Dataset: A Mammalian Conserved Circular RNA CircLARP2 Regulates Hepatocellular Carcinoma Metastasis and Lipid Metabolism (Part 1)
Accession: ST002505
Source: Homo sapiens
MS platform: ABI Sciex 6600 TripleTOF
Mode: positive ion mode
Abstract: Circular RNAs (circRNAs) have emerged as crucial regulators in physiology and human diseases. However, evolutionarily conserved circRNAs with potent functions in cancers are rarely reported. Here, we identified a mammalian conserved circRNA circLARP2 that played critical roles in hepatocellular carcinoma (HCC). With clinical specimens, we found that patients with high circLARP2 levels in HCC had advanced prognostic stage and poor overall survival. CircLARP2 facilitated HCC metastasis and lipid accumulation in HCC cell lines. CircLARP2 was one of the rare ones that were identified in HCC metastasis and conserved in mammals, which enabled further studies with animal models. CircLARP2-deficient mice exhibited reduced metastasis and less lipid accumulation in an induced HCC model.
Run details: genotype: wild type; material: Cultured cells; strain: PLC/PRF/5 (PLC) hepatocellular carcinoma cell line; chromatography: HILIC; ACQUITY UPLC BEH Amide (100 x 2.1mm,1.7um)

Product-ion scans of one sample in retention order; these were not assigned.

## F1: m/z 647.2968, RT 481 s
intense: 97.0269	136.0559	218.1503	243.0656	470.9380 | moderate: 70.0645	112.0560	204.0804	239.0599	257.0930

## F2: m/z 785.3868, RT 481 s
intense: 86.0894	120.0723	136.0657	159.0656	226.1402	315.1637	316.1674	476.1732	643.3769	644.3503

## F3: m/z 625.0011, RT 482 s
intense: 448.9603 | moderate: 70.0656	204.0742	300.9799	368.9967	449.0139 | faint: 97.0282	136.0508	186.0679	222.9100

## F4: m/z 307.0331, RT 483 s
intense: 97.0282	140.0213	186.0199	243.0348 | moderate: 70.0621	76.0200	88.0233	112.0157	116.0143	158.0251

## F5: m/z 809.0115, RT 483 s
intense: 405.0043	405.0269 | moderate: 70.0645	97.0269	274.9701	307.0439	404.0264	484.9645	484.9738	809.0125

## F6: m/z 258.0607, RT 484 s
intense: 104.1042 | moderate: 86.0999	124.9984 | faint: 60.0807	166.0598	184.0684

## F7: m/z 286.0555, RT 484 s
intense: 84.0391	84.0816	110.0671	111.0689	194.0334	194.0432	194.0608	209.0019

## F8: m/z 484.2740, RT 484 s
intense: 484.2811 | moderate: 231.0436	355.0594 | faint: 84.0829	131.0446	177.0296	208.9998	235.0228	351.2409	409.0842

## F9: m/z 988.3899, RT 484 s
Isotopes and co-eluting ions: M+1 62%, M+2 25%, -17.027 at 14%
intense: 242.1113	438.2438	473.2095	473.2278	484.2595	685.3173	903.3884	970.3991	985.2822

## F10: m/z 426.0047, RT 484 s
intense: 97.0256	200.9330	214.0788 | moderate: 85.0431	114.0521	134.0294	134.0392	186.0872	216.9752	216.9917

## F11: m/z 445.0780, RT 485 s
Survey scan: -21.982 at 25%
intense: 200.0456 | moderate: 152.0642	153.0552	153.0657	188.0573	242.0590	256.0825	266.0587	284.0763	400.0485

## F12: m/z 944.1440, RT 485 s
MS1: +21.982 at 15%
intense: 944.1487 | moderate: 437.1622	517.1104 | faint: 70.0681	330.0517	335.0769	517.1392	535.0982	535.1177	926.1693

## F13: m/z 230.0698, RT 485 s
intense: 60.0491	70.0598	98.0067	98.9829	125.0110	126.0107	142.1161	143.0373

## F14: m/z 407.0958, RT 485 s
intense: 84.0418	97.0284	130.0460	138.0547	148.0654	195.0959	196.0746	241.0718	256.0645	274.0927

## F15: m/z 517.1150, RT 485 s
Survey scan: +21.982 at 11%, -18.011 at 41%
intense: 136.0608	170.0621	348.0643 | moderate: 159.0515	170.0493	184.0742

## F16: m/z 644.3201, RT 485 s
intense: 136.0559	152.0555	180.0885	644.3113 | moderate: 86.0960	97.0284	181.0478	316.1600	346.0381	348.0748

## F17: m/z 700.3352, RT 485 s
intense: 700.3345 | moderate: 683.3143 | faint: 70.0634	86.0882	431.1744	506.2902	683.2923	683.3511	698.1497

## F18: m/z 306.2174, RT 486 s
intense: 46.0659	58.0622	126.0170

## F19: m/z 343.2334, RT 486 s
intense: 70.0704	128.0665	262.8912	263.1533	343.2363 | moderate: 70.0598	72.0808	84.0765	97.0339	100.0707

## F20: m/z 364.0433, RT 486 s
intense: 152.0589 | moderate: 212.0358 | faint: 60.0448	70.0633	74.0567	97.0297	131.9890	136.0280	146.0206	166.0219

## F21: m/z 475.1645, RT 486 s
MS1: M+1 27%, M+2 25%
intense: 70.0633	185.0956	213.0868	342.1204	360.1403 | moderate: 102.0527	185.0803	245.0722	245.1228	324.1225

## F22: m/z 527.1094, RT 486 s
intense: 70.0669	89.0547	110.0716	211.0200	220.0244	265.0305	298.0497	352.0711	380.7859	398.0553

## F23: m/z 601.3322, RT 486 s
intense: 407.2163	601.3400 | moderate: 70.0645	213.1299	310.1743	407.1993	504.2811	504.3032 | faint: 72.0784	84.0417

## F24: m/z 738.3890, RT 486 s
intense: 56.0529	183.0917	468.2401	602.2845

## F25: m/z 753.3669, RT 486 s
intense: 70.0622	186.1236	200.1052	309.1580	384.2130	593.2522

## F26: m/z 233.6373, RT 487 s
intense: 84.0430	84.0765	123.0517	161.0710	162.0838 | moderate: 58.0611	70.0598	84.0868	106.0242	111.0393

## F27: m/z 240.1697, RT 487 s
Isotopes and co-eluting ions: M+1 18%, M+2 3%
intense: 58.0665	240.1737 | moderate: 70.0622	84.0752	128.1047	165.0726

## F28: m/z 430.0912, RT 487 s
intense: 112.0545	131.0479	136.0608	301.0508 | moderate: 72.0772	114.0506	124.0184	125.0204	129.1054	130.0412

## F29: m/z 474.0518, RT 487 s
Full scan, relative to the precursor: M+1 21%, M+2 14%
intense: 182.0853	376.0786	394.0841 | moderate: 70.0586	136.0559	136.0706	142.0809	262.1171	278.0876	394.1065

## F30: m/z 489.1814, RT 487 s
intense: 70.0645	84.0778	102.0583	227.0710	227.1028	245.1008	356.1328 | moderate: 134.0391	147.1111	181.0931
